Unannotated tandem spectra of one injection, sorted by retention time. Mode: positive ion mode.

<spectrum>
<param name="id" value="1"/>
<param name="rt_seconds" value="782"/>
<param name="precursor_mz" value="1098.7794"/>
<moz>89.063 123.116 133.086 177.116 245.226 263.236 281.245 307.263 308.267 309.273 351.292 821.609 1007.656 1098.794</moz>
<i>4 5 6 5 7 22 6 100 14 6 4 4 4 59</i>
</spectrum>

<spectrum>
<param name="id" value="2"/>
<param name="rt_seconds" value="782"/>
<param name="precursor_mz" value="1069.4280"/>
<moz>111.117 133.090 177.114 195.121 239.148 245.228 263.237 281.249 307.264 308.268 309.281 351.287 1067.754 1069.430</moz>
<i>4 5 4 6 5 10 16 4 100 20 8 4 6 25</i>
</spectrum>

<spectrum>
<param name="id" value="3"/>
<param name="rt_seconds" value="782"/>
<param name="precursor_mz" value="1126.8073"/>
<moz>133.085 177.113 239.151 245.228 263.238 264.240 281.255 283.176 307.264 308.268 948.105 1122.833 1123.096 1123.459</moz>
<i>17 5 5 6 13 4 4 4 100 22 4 5 4 4</i>
</spectrum>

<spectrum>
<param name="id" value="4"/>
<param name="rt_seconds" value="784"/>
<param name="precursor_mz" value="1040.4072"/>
<moz>133.087 195.125 239.146 245.227 263.237 307.263 308.266 309.280 821.626 865.637 1037.727 1038.375 1038.721 1040.401</moz>
<i>13 6 6 7 16 100 23 9 8 6 5 7 14 39</i>
</spectrum>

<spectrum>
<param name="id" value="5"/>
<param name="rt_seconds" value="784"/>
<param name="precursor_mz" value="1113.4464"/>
<moz>133.085 177.112 195.125 245.228 246.228 263.237 264.238 307.202 307.263 308.269 309.274 1059.732 1109.739 1113.450</moz>
<i>9 6 10 9 4 27 7 6 100 18 5 4 5 36</i>
</spectrum>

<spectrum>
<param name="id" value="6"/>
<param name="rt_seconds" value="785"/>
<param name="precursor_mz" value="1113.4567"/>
<moz>133.086 175.147 195.126 239.149 245.227 263.238 264.240 307.263 308.267 309.276 1054.745 1058.698 1111.769 1113.448</moz>
<i>8 6 5 7 8 19 6 100 25 8 5 5 5 35</i>
</spectrum>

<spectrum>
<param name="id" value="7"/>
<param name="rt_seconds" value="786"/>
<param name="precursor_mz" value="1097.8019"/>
<moz>133.084 147.117 177.113 195.122 245.225 263.235 307.264 308.268 309.270 1044.393 1093.762 1094.421 1094.751 1097.815</moz>
<i>7 4 5 7 12 18 100 22 8 7 6 8 4 24</i>
</spectrum>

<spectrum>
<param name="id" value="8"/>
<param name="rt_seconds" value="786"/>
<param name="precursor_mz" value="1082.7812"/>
<moz>133.086 245.226 263.236 307.263 308.266 309.269 1029.386 1078.411 1078.739 1079.058 1079.368 1079.414 1079.737 1080.404</moz>
<i>9 5 21 100 22 8 6 4 10 13 6 8 12 4</i>
</spectrum>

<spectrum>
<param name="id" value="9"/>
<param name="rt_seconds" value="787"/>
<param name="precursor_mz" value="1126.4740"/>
<moz>133.086 151.101 177.112 239.146 245.228 263.236 264.241 307.264 308.265 309.274 1069.416 1075.089 1123.446 1123.800</moz>
<i>17 5 7 6 15 18 5 100 16 5 7 6 6 8</i>
</spectrum>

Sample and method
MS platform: maXis
Method: no injection blank
Run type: blank
Project: GFOP - Food - Plate15 grain
Repository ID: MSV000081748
